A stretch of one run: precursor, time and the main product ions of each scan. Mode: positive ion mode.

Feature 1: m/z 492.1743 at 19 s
mz,intensity
102.0551,4
104.0533,23
133.0316,37
135.0275,2
148.0597,3
150.0581,100
151.0613,7
152.0551,5
203.0517,4
365.1059,10

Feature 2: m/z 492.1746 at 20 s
mz,intensity
102.0547,5
104.0526,23
133.0314,39
134.0347,3
150.0580,100
151.0602,8
152.0559,11

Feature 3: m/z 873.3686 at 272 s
mz,intensity
177.0557,7
395.4125,24
396.4196,3
433.1259,7
433.1737,100
434.1763,26
441.1944,5
463.1860,95
464.1890,27
871.4369,3

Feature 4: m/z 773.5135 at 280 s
mz,intensity
157.0972,14
339.1999,6
357.2105,7
438.2737,9
456.2820,9
458.2610,6
463.1834,8
543.3129,8
656.4084,8
773.5132,100

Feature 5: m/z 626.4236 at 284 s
mz,intensity
476.9938,2
477.9861,3
478.9962,3
540.0058,4
541.0090,11
542.0031,2
559.0245,4
622.0389,2
623.0333,100
624.0334,25

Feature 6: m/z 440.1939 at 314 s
mz,intensity
117.0340,10
145.0284,41
146.0302,6
149.0583,12
149.1315,7
177.0542,100
178.0585,13
205.1999,6
308.0703,15
351.0884,11

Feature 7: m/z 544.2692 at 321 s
mz,intensity
163.0393,5
177.0539,4
184.0762,3
526.2676,4
542.2427,3
544.2677,100

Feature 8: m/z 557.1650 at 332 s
mz,intensity
145.0272,18
146.0328,2
169.0490,22
177.0546,100
178.0586,10
379.2989,2
504.3170,3

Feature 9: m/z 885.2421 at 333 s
mz,intensity
169.0495,3
177.0531,11
178.0585,4
329.0846,3
343.0791,13
385.0887,3
579.1434,8
580.1507,3
597.1538,5
885.2438,100

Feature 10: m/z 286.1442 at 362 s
mz,intensity
115.0537,19
135.0447,42
143.0491,22
151.0976,6
159.0442,5
171.0429,23
173.0584,11
201.0534,100
202.0567,9
286.1447,16

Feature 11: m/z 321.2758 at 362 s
mz,intensity
139.0730,6
195.0623,5
209.1511,100
210.1539,22
290.2223,6
321.2731,16

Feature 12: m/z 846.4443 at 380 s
mz,intensity
119.0878,10
120.0904,2
135.0801,6
184.0742,3
281.1351,7
415.2105,16
416.2158,3
437.1931,100
438.1968,10

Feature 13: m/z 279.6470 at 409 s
mz,intensity
104.1076,49
112.9902,21
124.9997,33
131.0021,28
149.0111,24
154.9425,23
172.9524,26
184.0739,100
198.9673,24
216.9772,35

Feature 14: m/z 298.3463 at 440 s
mz,intensity
156.1733,2
158.1900,11
184.2076,2
186.2205,10
187.2252,2
296.3172,2
298.3474,100

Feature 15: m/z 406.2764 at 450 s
mz,intensity
166.0555,5
204.1402,7
225.0437,13
315.2542,9
340.2887,6
342.2755,40
343.2720,5
406.2755,100

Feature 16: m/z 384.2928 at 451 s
mz,intensity
105.0377,20
122.0587,5
184.0762,5
320.2954,100
321.2962,18
381.3316,6

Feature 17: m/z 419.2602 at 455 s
mz,intensity
149.0239,93
155.0109,100
293.1357,57

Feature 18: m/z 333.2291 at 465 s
mz,intensity
124.9989,17
126.0663,9
139.0703,14
149.0562,8
184.0736,100
240.0998,6
308.2998,6

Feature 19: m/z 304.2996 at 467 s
mz,intensity
80.0503,16
81.0522,2
304.2999,100

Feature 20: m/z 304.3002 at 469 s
mz,intensity
80.0495,12
304.3003,100

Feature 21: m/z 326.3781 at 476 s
mz,intensity
186.2213,16
326.3781,100

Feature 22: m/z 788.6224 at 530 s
mz,intensity
124.9989,3
184.0728,100
185.0755,6
306.2751,5
337.2765,7
457.2296,3
461.2048,3
785.4871,11
786.4893,5
788.6152,11

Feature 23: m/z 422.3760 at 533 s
mz,intensity
114.0658,14
144.0796,21
319.3089,9
390.3479,100
391.3537,39
392.3510,7
422.3745,37

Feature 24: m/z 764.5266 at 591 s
mz,intensity
184.0735,21
380.2445,9
409.2656,11
438.2884,13
447.2942,12
457.2254,10
467.3092,16
525.3486,11
627.5342,18
764.5242,100

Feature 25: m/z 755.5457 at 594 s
mz,intensity
117.0914,7
175.1330,6
184.0731,100
185.0764,5
389.2527,5
447.2941,6
467.3087,6
496.3299,6
505.3334,7
621.4179,5

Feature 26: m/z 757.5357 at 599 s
mz,intensity
117.0907,9
184.0730,100
389.2490,8
409.2671,9
438.2886,10
447.2942,10
467.3109,12
496.3260,9
505.3343,8
737.5046,8

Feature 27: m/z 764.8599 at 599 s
mz,intensity
117.0905,17
184.0741,24
380.2459,13
438.2888,17
447.2945,17
467.3076,21
496.3309,16
525.3509,14
627.5369,20
764.8596,100

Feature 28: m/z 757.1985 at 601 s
mz,intensity
117.0904,10
175.1329,10
184.0733,100
389.2516,12
409.2678,10
438.2864,12
447.2926,12
467.3082,11
496.3301,11
505.3341,11

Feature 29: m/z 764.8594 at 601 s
mz,intensity
184.0730,18
380.2469,15
409.2656,23
438.2877,19
447.2929,17
467.3088,23
496.3279,16
525.3507,17
737.5040,14
764.8589,100

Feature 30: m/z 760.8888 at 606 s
mz,intensity
117.0907,28
184.0737,100
380.2458,37
409.2654,36
438.2886,51
438.7894,27
467.3085,36
496.3285,38
525.3489,30
554.3718,28

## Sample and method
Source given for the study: food metagenome
Mass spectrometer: maXis
Preparation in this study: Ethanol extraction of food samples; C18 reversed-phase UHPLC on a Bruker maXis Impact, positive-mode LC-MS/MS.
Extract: ethanol
Food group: Other_meats_based_zoo
Method: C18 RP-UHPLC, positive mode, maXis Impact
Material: chicken 16lbs healthy adult original zoo #50
Project: GFOP - Food - Plate15 grain
